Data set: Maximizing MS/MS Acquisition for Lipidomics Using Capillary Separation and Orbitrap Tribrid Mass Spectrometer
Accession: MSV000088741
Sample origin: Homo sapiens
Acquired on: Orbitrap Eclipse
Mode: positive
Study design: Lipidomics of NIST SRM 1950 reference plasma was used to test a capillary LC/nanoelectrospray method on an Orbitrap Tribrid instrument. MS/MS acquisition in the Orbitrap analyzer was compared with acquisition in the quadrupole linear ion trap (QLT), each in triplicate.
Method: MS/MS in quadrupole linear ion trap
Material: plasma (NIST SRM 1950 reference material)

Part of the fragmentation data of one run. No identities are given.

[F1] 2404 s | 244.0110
(54.961 10), (69.078 61), (72.979 6), (83.040 7), (95.084 5)
(97.038 14), (99.020 6), (110.896 8), (115.079 100), (122.042 6)
(144.059 5), (160.922 5), (161.947 17), (217.986 5)

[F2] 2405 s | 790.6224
(86.109 5), (184.085 100), (185.043 23), (186.070 11), (607.601 4)
(649.528 2), (731.583 3)

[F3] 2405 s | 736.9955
(356.866 17), (384.835 41), (426.662 31), (427.202 20), (441.913 19)
(467.835 25), (468.911 41), (510.892 100), (537.961 29), (538.992 35)
(553.070 39), (618.891 16), (620.020 40), (659.020 46)

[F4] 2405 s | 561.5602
(66.923 12), (69.095 16), (71.033 14), (81.016 21), (83.078 12)
(95.043 19), (97.132 23), (123.152 17), (149.098 12), (219.179 16)
(237.066 11), (265.273 9), (312.880 9), (561.559 100)

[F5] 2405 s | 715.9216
(384.744 100), (399.852 24), (400.794 18), (426.828 72), (441.913 43)
(468.882 75), (483.813 29), (510.889 97), (514.875 36), (542.908 20)
(564.903 17), (579.116 54), (592.027 18), (605.970 48)

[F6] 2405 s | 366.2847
(55.008 18), (57.023 100), (58.938 28), (71.078 23), (83.076 44)
(85.052 25), (88.060 32), (95.069 18), (97.034 19), (100.965 45)
(111.139 28), (122.967 17), (157.114 22), (349.424 38)

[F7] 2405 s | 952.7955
(82.919 14), (100.110 100), (306.017 34), (324.031 14), (342.133 17)
(502.137 20), (575.691 18), (624.591 18), (646.517 29), (648.791 32)
(682.625 15), (684.453 18), (706.291 14), (808.685 14)

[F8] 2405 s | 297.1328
(54.971 28), (57.003 24), (69.030 18), (72.975 30), (81.106 24)
(83.061 15), (90.991 27), (225.035 38), (225.940 21), (227.016 100)
(228.993 18), (279.151 14), (281.096 22), (283.020 32)

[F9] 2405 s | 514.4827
(88.117 100), (100.133 10), (290.202 4), (356.682 31), (372.130 4)
(385.043 16), (385.453 5), (400.115 4), (402.107 4), (427.026 7)
(441.497 4), (458.302 4), (461.375 4), (496.416 4)

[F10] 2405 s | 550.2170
(221.092 4), (223.051 4), (227.002 4), (238.947 7), (239.846 4)
(241.070 9), (356.792 42), (384.787 100), (426.075 4), (426.717 35)
(427.084 32), (468.941 38), (497.318 4), (510.980 15)

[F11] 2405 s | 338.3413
(54.945 25), (56.970 100), (69.043 36), (71.034 37), (83.010 43)
(95.081 39), (121.120 26), (182.112 39), (209.194 28), (210.134 75)
(213.124 41), (227.047 36), (249.105 33), (267.212 32)

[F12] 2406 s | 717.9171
(184.132 45), (386.832 74), (400.697 24), (401.655 34), (426.723 23)
(428.772 100), (470.787 75), (512.992 91), (516.902 41), (523.933 52)
(539.008 24), (544.953 37), (580.961 73), (608.032 50)

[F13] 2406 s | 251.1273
(56.949 14), (58.935 100), (94.999 13), (99.028 25), (119.997 8)
(121.157 4), (135.181 5), (148.947 26), (153.099 6), (163.065 4)
(175.001 3), (191.098 4), (195.152 4), (233.054 7)

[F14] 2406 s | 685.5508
(72.978 9), (91.001 30), (109.063 8), (221.030 16), (225.041 12)
(240.049 9), (354.959 22), (356.133 14), (358.988 34), (359.960 44)
(429.025 15), (430.053 11), (430.398 9), (570.614 100)

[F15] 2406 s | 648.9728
(264.309 45), (356.708 100), (398.664 30), (399.026 43), (422.773 27)
(441.103 33), (455.840 35), (464.697 40), (482.946 36), (493.820 28)
(506.997 43), (521.937 50), (548.666 31), (549.002 45)

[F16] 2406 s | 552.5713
(149.063 13), (221.178 18), (223.086 20), (225.065 17), (227.070 11)
(237.211 11), (239.025 28), (241.023 12), (356.681 28), (384.701 100)
(426.790 52), (440.293 20), (468.790 31), (496.275 45)

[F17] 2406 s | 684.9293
(72.946 24), (221.224 26), (225.001 20), (238.978 27), (239.928 21)
(285.138 35), (355.084 33), (355.998 50), (359.012 99), (360.038 88)
(429.102 48), (430.192 100), (476.871 21), (553.120 23)

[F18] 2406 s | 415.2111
(71.011 3), (72.997 6), (74.001 3), (85.119 3), (87.910 2)
(91.101 6), (119.121 100), (120.045 65), (129.031 6), (135.014 3)
(150.926 5), (345.012 4), (345.835 9), (346.202 2)

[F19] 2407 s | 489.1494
(73.046 33), (74.082 20), (105.000 100), (123.084 61), (149.016 18)
(328.078 14), (377.302 18), (392.951 18), (401.022 24), (410.827 36)
(411.214 86), (419.025 77), (470.959 16), (471.307 18)

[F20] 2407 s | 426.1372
(81.007 6), (84.058 5), (84.978 7), (95.018 6), (101.067 13)
(123.134 8), (229.000 61), (230.960 5), (270.977 40), (289.199 5)
(349.067 14), (355.811 100), (383.427 9), (383.799 19)

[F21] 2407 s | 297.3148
(54.898 76), (56.972 40), (69.022 31), (71.051 25), (73.007 46)
(81.020 38), (83.087 31), (91.081 34), (97.063 26), (225.112 66)
(227.015 100), (229.015 30), (280.988 26), (283.042 24)

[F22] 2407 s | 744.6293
(74.031 8), (86.054 3), (184.122 100), (384.915 2), (412.668 3)
(413.786 5), (455.713 5), (497.814 7), (511.804 3), (512.861 11)
(538.929 2), (539.893 12), (603.511 15), (621.931 13)

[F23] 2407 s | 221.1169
(57.004 11), (72.947 100), (74.005 48), (86.997 11), (88.041 8)
(91.038 94), (92.045 67), (95.074 12), (110.082 6), (137.103 6)
(138.026 9), (165.976 12), (180.135 16), (194.151 9)

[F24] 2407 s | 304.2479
(54.903 10), (57.024 4), (68.966 48), (71.067 5), (72.959 5)
(95.047 9), (98.965 10), (111.149 100), (113.023 20), (123.065 4)
(142.977 5), (215.059 11), (286.105 9), (287.054 7)

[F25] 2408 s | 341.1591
(54.945 14), (57.004 10), (71.045 4), (72.952 45), (81.096 6)
(82.994 3), (85.012 3), (91.000 35), (97.092 3), (99.006 100)
(225.076 3), (323.184 3), (324.914 10), (325.241 6)

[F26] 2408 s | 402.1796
(99.053 100), (99.884 33), (166.975 9), (171.093 23), (185.052 11)
(221.037 18), (222.085 18), (225.037 33), (226.035 41), (239.094 18)
(240.020 26), (295.128 9), (296.042 26), (299.976 14)

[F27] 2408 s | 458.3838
(71.023 11), (88.092 11), (109.084 12), (126.988 100), (138.960 13)
(152.976 11), (181.097 55), (185.097 15), (198.955 11), (202.826 13)
(203.216 57), (308.208 70), (376.178 10), (387.291 15)

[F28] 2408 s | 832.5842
(80.995 11), (135.029 10), (146.892 16), (184.047 60), (535.956 10)
(536.489 17), (538.585 23), (560.439 20), (562.592 23), (574.425 29)
(576.521 16), (649.525 19), (650.633 100), (774.585 38)

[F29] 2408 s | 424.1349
(85.103 8), (88.985 19), (97.012 7), (99.092 100), (101.104 19)
(133.128 11), (285.144 7), (342.286 7), (351.854 12), (353.687 91)
(355.716 15), (364.070 8), (367.422 9), (382.026 16)

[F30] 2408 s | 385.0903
(73.051 11), (91.011 11), (99.019 5), (102.101 5), (123.032 3)
(148.995 10), (166.969 10), (221.072 33), (225.072 76), (227.000 12)
(239.005 30), (295.085 11), (299.128 17), (356.749 100)

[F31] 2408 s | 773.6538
(184.091 100), (185.055 11), (354.812 5), (382.751 8), (424.895 13)
(466.750 8), (508.954 15), (512.785 8), (540.811 12), (576.879 10)
(589.869 7), (604.029 6), (649.433 5), (713.941 13)

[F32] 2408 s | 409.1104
(57.007 7), (83.080 9), (95.093 9), (97.056 7), (121.124 7)
(149.038 7), (229.024 100), (271.024 99), (288.984 7), (299.231 8)
(349.025 11), (352.679 6), (355.188 7), (363.314 10)

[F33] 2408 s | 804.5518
(146.937 16), (184.142 23), (264.230 4), (495.270 8), (533.023 5)
(551.302 4), (601.204 5), (608.361 17), (621.584 13), (622.548 100)
(665.046 4), (741.304 4), (746.431 41), (746.751 19)

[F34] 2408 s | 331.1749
(54.993 9), (57.018 12), (73.012 7), (81.021 10), (90.979 10)
(92.051 5), (95.079 6), (98.920 100), (108.030 10), (117.046 7)
(149.031 7), (228.946 20), (270.741 10), (271.121 28)

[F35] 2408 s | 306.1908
(54.921 7), (57.007 3), (57.955 3), (69.024 6), (73.044 10)
(88.058 11), (96.050 3), (99.009 100), (113.047 4), (114.113 3)
(171.063 3), (193.064 4), (226.961 4), (264.060 7)

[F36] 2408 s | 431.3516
(57.083 29), (72.973 33), (85.121 17), (91.044 23), (123.026 31)
(151.087 16), (164.969 30), (167.064 100), (207.104 26), (221.031 17)
(343.072 21), (344.979 26), (361.005 93), (413.234 24)

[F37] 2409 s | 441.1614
(57.058 3), (83.115 4), (99.013 100), (109.034 3), (111.004 3)
(127.029 3), (159.057 7), (315.228 3), (352.070 35), (354.884 4)
(356.952 9), (370.682 5), (381.394 8), (398.844 3)

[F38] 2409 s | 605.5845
(69.061 6), (71.037 5), (81.006 8), (85.071 5), (109.084 9)
(237.132 5), (264.273 19), (265.315 13), (299.213 97), (346.340 100)
(415.766 6), (476.209 5), (570.559 94), (605.588 61)

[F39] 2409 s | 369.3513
(57.010 16), (71.001 23), (72.988 27), (90.989 26), (101.020 43)
(111.054 76), (129.079 100), (147.021 43), (149.024 7), (284.860 18)
(285.213 23), (301.020 11), (355.072 15), (357.663 32)

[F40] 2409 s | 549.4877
(67.001 31), (68.996 56), (71.006 48), (81.008 64), (83.115 49)
(85.066 43), (95.011 100), (97.082 52), (109.097 51), (111.073 35)
(121.118 44), (123.041 45), (135.049 37), (237.197 38)

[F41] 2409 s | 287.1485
(54.956 18), (68.978 30), (73.021 11), (81.074 23), (95.114 18)
(99.122 100), (111.139 25), (117.042 11), (132.991 11), (135.114 11)
(163.180 18), (229.212 10), (259.036 10), (269.164 16)

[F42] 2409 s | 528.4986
(86.079 8), (102.097 31), (103.065 7), (104.124 85), (184.077 100)
(258.220 2), (346.408 3), (511.329 21), (512.366 3)

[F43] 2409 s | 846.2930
(149.038 35), (167.064 28), (183.990 27), (221.123 36), (225.021 65)
(239.168 100), (286.180 35), (295.081 42), (299.073 42), (368.993 25)
(524.503 60), (525.581 30), (547.420 31), (573.492 29)

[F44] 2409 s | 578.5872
(68.967 36), (85.063 37), (95.066 100), (97.095 63), (109.144 37)
(121.148 30), (135.017 31), (149.016 30), (237.046 35), (480.706 27)
(494.666 53), (495.065 30), (507.137 34), (536.854 95)

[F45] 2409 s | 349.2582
(56.982 11), (66.938 7), (81.104 8), (85.003 9), (97.055 7)
(99.053 7), (99.965 11), (111.096 11), (118.971 16), (147.002 100)
(149.061 27), (164.868 7), (213.132 18), (228.945 15)

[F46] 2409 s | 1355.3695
(167.035 56), (221.114 48), (224.991 100), (226.975 54), (239.019 81)
(241.137 48), (285.169 50), (299.043 99), (354.978 46), (356.090 79)
(356.950 69), (358.995 79), (359.854 59), (417.963 50)

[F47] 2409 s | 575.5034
(66.988 49), (68.969 43), (71.046 31), (81.045 86), (83.038 62)
(95.091 100), (97.060 63), (107.043 35), (109.144 45), (121.082 37)
(135.143 56), (137.053 28), (149.147 30), (265.289 28)

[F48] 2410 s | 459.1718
(73.071 20), (148.949 45), (149.913 21), (159.040 79), (167.007 71)
(221.224 30), (222.006 29), (224.920 77), (225.975 30), (239.173 65)
(240.001 51), (299.097 38), (300.092 60), (383.308 100)

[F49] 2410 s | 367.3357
(56.961 15), (58.942 27), (80.981 9), (86.934 8), (95.121 12)
(101.044 100), (102.083 7), (109.071 10), (159.131 14), (160.945 9)
(197.101 29), (198.113 41), (256.129 7), (350.219 6)

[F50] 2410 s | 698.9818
(166.931 45), (221.011 69), (222.069 40), (225.063 68), (225.988 30)
(239.089 100), (240.046 34), (296.065 47), (299.053 52), (300.156 31)
(369.095 37), (370.138 49), (532.952 30), (635.084 48)

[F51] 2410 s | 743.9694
(384.686 12), (412.802 44), (427.713 33), (441.743 12), (454.886 44)
(468.949 18), (469.730 32), (496.928 44), (511.841 75), (525.865 26)
(538.968 97), (578.825 14), (620.793 100), (621.269 13)

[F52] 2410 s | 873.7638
(81.043 26), (95.044 28), (109.094 17), (121.096 23), (133.054 19)
(204.111 20), (269.315 18), (550.558 41), (551.455 100), (552.454 70)
(575.411 18), (599.435 20), (600.531 26), (602.485 27)

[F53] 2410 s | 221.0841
(54.904 4), (56.949 6), (72.994 20), (75.074 9), (81.087 4)
(91.021 17), (93.073 8), (95.080 4), (121.015 6), (149.033 100)
(163.098 4), (177.131 5), (195.113 4), (208.980 11)

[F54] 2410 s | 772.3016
(149.008 6), (166.954 3), (184.067 100), (221.067 14), (225.047 15)
(239.065 16), (295.092 8), (299.060 10), (369.141 8), (489.871 5)
(490.267 3), (534.048 4), (712.064 3), (728.236 3)

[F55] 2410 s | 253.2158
(57.004 100), (69.043 28), (81.029 36), (97.015 34), (99.010 72)
(109.132 34), (123.009 30), (135.023 22), (140.986 80), (151.000 24)
(179.121 30), (197.062 81), (229.022 37), (235.091 26)

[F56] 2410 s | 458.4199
(71.032 6), (80.916 8), (88.109 14), (102.085 8), (109.098 15)
(127.151 100), (133.030 6), (141.966 8), (181.034 23), (199.135 28)
(203.137 42), (308.191 27), (315.152 6), (402.097 6)

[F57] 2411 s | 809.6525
(125.014 2), (146.947 5), (184.053 100), (185.038 12), (625.549 2)
(626.575 16), (750.608 9)

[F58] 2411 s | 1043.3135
(356.711 30), (384.926 70), (442.919 16), (467.663 19), (468.845 81)
(483.826 25), (510.617 35), (510.986 64), (525.916 46), (551.916 20)
(552.937 100), (563.013 27), (584.901 45), (699.194 16)

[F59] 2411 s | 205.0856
(42.979 19), (54.946 23), (57.026 26), (83.054 23), (88.107 30)
(118.989 47), (132.947 18), (136.045 28), (145.914 22), (148.898 20)
(149.934 100), (160.037 32), (177.880 64), (188.055 31)

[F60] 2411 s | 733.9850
(184.016 100), (328.162 22), (384.860 17), (426.686 30), (429.205 25)
(441.818 39), (465.660 17), (468.815 26), (510.860 36), (514.356 23)
(514.875 26), (537.793 24), (578.958 38), (582.772 19)
